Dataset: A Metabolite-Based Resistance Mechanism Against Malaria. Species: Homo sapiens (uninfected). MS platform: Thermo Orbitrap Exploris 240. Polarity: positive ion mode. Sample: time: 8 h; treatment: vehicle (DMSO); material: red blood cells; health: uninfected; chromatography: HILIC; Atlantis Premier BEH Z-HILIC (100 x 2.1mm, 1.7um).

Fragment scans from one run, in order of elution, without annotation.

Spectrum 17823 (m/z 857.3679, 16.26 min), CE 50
475.9440 (910), 731.9070 (999)

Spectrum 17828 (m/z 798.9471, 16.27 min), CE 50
599.8744 (999)

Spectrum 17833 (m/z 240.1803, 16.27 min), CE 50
59.4752 (997), 138.0527 (934), 144.1588 (897), 164.3981 (867), 196.6204 (999)

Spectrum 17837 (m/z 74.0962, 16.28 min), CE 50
46.0651 (109), 74.0964 (999)

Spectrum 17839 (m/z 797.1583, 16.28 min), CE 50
688.8007 (999)

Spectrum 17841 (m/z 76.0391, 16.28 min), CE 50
42.7901 (568), 44.3689 (525), 76.0394 (999)

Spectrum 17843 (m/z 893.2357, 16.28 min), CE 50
444.4767 (640), 767.4457 (999)

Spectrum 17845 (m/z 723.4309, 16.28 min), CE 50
491.2890 (999)

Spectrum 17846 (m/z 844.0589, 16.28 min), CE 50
843.8297 (999), 2262.7317 (975)

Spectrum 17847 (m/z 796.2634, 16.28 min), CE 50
84.0810 (578), 110.0714 (999), 129.1019 (517), 200.8643 (383)

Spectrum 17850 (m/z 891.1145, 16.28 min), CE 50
503.0959 (811), 664.3627 (876), 767.4383 (999)

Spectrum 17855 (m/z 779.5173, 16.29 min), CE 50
529.7183 (999)

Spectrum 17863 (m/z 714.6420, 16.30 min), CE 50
424.2039 (924), 511.3765 (999), 550.3586 (969), 568.8439 (988), 609.8641 (980), 667.8472 (958), 701.1547 (875)

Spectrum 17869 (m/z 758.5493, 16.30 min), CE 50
84.0808 (828), 86.0962 (790), 93.0443 (403), 110.0713 (999), 118.9539 (438), 120.0812 (466), 129.1021 (410), 139.9785 (361), 749.7479 (500)

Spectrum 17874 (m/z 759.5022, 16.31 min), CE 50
1931.2576 (999), 2110.8813 (935)

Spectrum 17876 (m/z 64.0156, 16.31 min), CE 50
40.1356 (899), 43.6203 (908), 45.5919 (865), 45.6696 (928), 47.3847 (829), 48.4619 (836), 49.8305 (888), 51.1905 (849), 53.5274 (965), 54.4005 (849), 58.0486 (834), 58.4824 (893), 60.4969 (985), 61.7985 (999)

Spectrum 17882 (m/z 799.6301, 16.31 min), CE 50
1122.6012 (836), 1890.1405 (778), 2250.5947 (895), 3806.1448 (885), 3966.0706 (951), 4410.1406 (919), 4984.8374 (999)

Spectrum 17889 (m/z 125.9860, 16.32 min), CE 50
46.2727 (239), 68.7726 (269), 74.8623 (233), 80.6296 (262), 84.9598 (343), 108.0444 (999)

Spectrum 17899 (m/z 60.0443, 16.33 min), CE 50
40.0277 (9), 42.0338 (19), 43.0178 (331), 60.0444 (999)

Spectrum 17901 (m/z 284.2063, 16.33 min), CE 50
51.3577 (641), 67.8662 (669), 74.3952 (645), 89.5550 (643), 138.6872 (679), 211.6957 (716), 228.4278 (999)

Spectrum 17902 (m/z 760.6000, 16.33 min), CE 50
81.0803 (340), 84.0807 (579), 86.0965 (457), 94.8910 (441), 110.0713 (999), 120.0805 (550), 129.1027 (329), 183.8683 (393)

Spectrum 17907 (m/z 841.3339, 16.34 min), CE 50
623.3477 (624), 767.4565 (999), 772.4203 (684), 834.9288 (618)

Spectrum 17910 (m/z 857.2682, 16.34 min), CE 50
655.6689 (999)

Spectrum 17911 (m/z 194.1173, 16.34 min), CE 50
58.0651 (236), 107.0495 (315), 135.0440 (999), 180.1245 (88), 194.1175 (567)

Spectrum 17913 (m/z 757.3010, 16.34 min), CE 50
539.2999 (999)

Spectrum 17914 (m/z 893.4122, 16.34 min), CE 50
664.9367 (999)

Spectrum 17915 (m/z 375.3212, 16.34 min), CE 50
54.4561 (927), 98.4789 (797), 135.9442 (930), 136.6423 (891), 142.9174 (972), 183.6684 (862), 241.8910 (836), 370.5820 (999)

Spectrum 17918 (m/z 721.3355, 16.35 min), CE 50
84.0804 (555), 86.0965 (520), 110.0714 (999), 120.0797 (303), 318.8062 (339), 365.2593 (289), 507.6988 (346)

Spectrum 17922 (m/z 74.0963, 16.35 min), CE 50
46.0651 (104), 74.0964 (999)

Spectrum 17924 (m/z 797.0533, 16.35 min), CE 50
407.7064 (750), 767.4513 (999)

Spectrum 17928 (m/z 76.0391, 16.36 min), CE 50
43.0384 (406), 52.7108 (413), 61.6203 (359), 76.0395 (999)

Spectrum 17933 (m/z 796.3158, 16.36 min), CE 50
84.0808 (583), 86.0964 (516), 110.0716 (999), 113.9878 (300), 120.0805 (380), 129.1020 (588), 484.9095 (363)

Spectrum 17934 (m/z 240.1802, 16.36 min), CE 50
50.9797 (784), 73.0372 (770), 89.0596 (923), 236.8702 (999)

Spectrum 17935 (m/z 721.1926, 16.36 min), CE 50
84.0808 (612), 86.0111 (394), 110.0717 (999), 113.1047 (363), 174.1330 (336)

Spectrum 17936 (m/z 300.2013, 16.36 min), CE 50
51.7377 (495), 57.4638 (534), 74.0693 (470), 94.6843 (533), 122.6520 (461), 166.5259 (470), 210.3526 (502), 228.4175 (999), 292.2116 (540)

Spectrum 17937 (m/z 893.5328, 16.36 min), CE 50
493.9694 (872), 538.8511 (862), 855.5143 (999)

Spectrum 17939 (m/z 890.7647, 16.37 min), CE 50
553.3097 (521), 654.3514 (999), 767.4417 (831), 820.4901 (501)

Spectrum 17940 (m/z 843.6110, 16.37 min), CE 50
467.4398 (688), 481.7101 (757), 653.5330 (832), 654.3469 (982), 670.5262 (769), 749.4414 (999)

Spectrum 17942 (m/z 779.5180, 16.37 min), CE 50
1192.2520 (930), 3242.3862 (999)

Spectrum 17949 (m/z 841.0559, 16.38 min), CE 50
654.3710 (855), 813.4265 (999), 814.4194 (852)

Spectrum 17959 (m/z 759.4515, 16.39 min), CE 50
592.6578 (999)

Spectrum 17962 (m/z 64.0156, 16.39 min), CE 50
62.2983 (999)

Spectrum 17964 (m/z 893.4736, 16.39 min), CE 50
484.5480 (999), 693.3553 (899), 882.9523 (980)

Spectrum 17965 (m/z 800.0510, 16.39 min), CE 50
681.7719 (999)

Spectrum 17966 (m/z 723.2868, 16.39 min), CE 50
1302.9899 (862), 1591.2178 (999), 1759.6638 (969), 2872.1125 (933)

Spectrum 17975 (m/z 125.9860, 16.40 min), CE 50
42.4299 (257), 46.2013 (347), 61.6140 (278), 84.9598 (547), 85.4308 (275), 108.0450 (999)

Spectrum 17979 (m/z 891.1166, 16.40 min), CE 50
523.5037 (709), 634.3405 (600), 654.3614 (999), 767.4399 (739), 772.4198 (922)

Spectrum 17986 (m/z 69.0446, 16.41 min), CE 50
54.8973 (98), 69.0446 (999)

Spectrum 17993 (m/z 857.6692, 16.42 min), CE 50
642.3818 (999)

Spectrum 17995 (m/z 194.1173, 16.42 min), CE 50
58.0652 (394), 107.0492 (251), 135.0439 (999), 178.0660 (86), 194.1175 (715)

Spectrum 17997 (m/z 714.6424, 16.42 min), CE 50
422.4085 (914), 630.6337 (999)

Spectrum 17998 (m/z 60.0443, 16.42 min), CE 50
42.0337 (22), 43.0178 (358), 60.0443 (999)

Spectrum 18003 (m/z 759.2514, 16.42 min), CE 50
409.4807 (718), 414.5373 (725), 428.1763 (719), 447.2934 (999), 452.2558 (733), 476.3262 (792), 482.8720 (835), 499.9799 (725), 551.2997 (813), 561.0386 (712), 630.5979 (722), 689.8315 (811), 721.6035 (721), 735.3843 (678)

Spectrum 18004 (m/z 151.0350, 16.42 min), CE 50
44.0741 (236), 45.0335 (999), 50.8792 (274), 55.2072 (210), 68.9823 (273), 110.0091 (281)

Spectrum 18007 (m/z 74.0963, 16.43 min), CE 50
46.0651 (108), 74.0964 (999)

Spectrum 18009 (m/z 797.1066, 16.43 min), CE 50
425.7834 (999)

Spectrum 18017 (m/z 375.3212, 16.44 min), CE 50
120.3630 (999), 142.1078 (887), 223.9139 (933)

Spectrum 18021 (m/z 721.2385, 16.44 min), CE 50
84.0808 (734), 86.0964 (536), 110.0713 (999), 258.1060 (449), 405.4586 (508)

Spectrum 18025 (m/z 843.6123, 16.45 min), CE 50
442.0797 (789), 654.3671 (792), 767.4512 (999)

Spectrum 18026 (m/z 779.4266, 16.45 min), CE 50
414.7177 (930), 477.1570 (965), 500.1326 (920), 509.6317 (971), 535.8369 (960), 599.6129 (896), 606.6685 (925), 615.9100 (884), 633.1518 (888), 681.3088 (925), 724.7686 (960), 742.0970 (999)

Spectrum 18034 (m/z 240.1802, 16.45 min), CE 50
87.3234 (938), 99.4977 (782), 138.5798 (890), 152.4171 (749), 228.4288 (999)

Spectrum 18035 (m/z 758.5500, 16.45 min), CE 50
84.0804 (551), 110.0716 (999), 395.1591 (371), 461.7068 (374), 507.3871 (449)

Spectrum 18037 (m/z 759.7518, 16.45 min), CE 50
732.2803 (999)

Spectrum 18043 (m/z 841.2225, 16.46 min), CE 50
403.7793 (593), 577.3199 (712), 620.3464 (619), 685.0641 (651), 767.4420 (969), 841.2298 (999)

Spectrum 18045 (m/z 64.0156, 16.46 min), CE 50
53.8056 (872), 57.1589 (924), 60.0390 (999)

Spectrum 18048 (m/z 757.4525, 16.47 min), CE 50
481.0157 (999)

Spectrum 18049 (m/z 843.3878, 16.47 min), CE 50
547.2628 (999)

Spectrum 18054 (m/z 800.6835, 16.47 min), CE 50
84.0807 (572), 110.0709 (999), 120.0809 (294), 129.1031 (503)

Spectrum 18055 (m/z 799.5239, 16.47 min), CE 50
967.5408 (825), 2662.1501 (846), 4098.2656 (999)

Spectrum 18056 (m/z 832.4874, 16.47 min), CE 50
109.0957 (205), 110.0712 (953), 120.0804 (999), 129.1025 (336)

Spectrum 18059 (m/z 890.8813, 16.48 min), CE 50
767.4370 (999)

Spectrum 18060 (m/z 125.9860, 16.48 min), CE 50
56.6957 (373), 71.4963 (299), 84.9595 (607), 108.0445 (999), 123.5033 (366)

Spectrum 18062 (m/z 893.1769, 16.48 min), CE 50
401.2168 (820), 654.3585 (870), 870.0604 (999), 887.7255 (634)

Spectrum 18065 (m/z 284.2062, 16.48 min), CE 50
53.0337 (839), 56.0031 (924), 60.9144 (880), 72.0810 (858), 83.0033 (840), 92.9012 (898), 136.9690 (852), 138.0080 (872), 147.8519 (882), 163.0768 (994), 247.2904 (849), 248.0598 (999), 260.1287 (856), 270.2126 (872)

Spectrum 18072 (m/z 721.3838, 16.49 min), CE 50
84.0805 (510), 95.9047 (496), 110.0712 (999), 129.1022 (460), 210.0603 (440), 263.8594 (463), 679.8146 (467), 693.9744 (508)

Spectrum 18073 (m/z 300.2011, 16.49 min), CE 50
54.0151 (812), 59.1802 (881), 89.1189 (948), 94.1290 (949), 108.7163 (886), 120.2311 (999), 186.4042 (894)

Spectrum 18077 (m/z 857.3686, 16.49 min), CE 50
412.6999 (633), 789.9707 (999)

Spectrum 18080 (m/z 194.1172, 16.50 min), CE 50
58.0652 (373), 107.0491 (171), 135.0438 (999), 194.1170 (525)

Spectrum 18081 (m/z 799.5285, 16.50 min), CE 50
551.3434 (625), 568.6630 (617), 587.7754 (669), 654.3422 (592), 761.4253 (646), 797.0692 (999)

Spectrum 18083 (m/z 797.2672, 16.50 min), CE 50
411.3658 (999)

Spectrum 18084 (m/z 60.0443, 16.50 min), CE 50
42.0337 (18), 43.0178 (384), 56.0433 (9), 60.0443 (999)

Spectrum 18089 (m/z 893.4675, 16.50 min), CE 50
500.8424 (853), 891.3551 (999)

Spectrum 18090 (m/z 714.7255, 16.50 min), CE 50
740.1978 (720), 2073.5090 (883), 2505.5059 (999)

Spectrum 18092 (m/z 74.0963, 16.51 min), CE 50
46.0651 (103), 74.0964 (999)

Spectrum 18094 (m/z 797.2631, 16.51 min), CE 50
654.3699 (744), 794.6901 (999)

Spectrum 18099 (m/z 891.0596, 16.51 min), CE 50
479.2715 (634), 636.7175 (673), 654.3544 (830), 767.4310 (999), 775.4136 (770)

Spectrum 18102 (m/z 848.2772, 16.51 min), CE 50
99.9916 (187), 110.0714 (999), 120.0811 (327), 129.1034 (296)

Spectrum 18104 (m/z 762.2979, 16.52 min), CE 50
84.0807 (726), 86.0970 (402), 110.0715 (999), 120.0811 (400), 129.1032 (495), 252.2934 (356), 732.8751 (340)

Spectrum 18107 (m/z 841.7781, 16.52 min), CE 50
767.4451 (999)

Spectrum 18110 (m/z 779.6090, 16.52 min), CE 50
512.3503 (999)

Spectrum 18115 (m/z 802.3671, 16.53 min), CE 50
84.0808 (761), 86.0966 (712), 110.0715 (999), 246.7171 (282), 474.6462 (308)
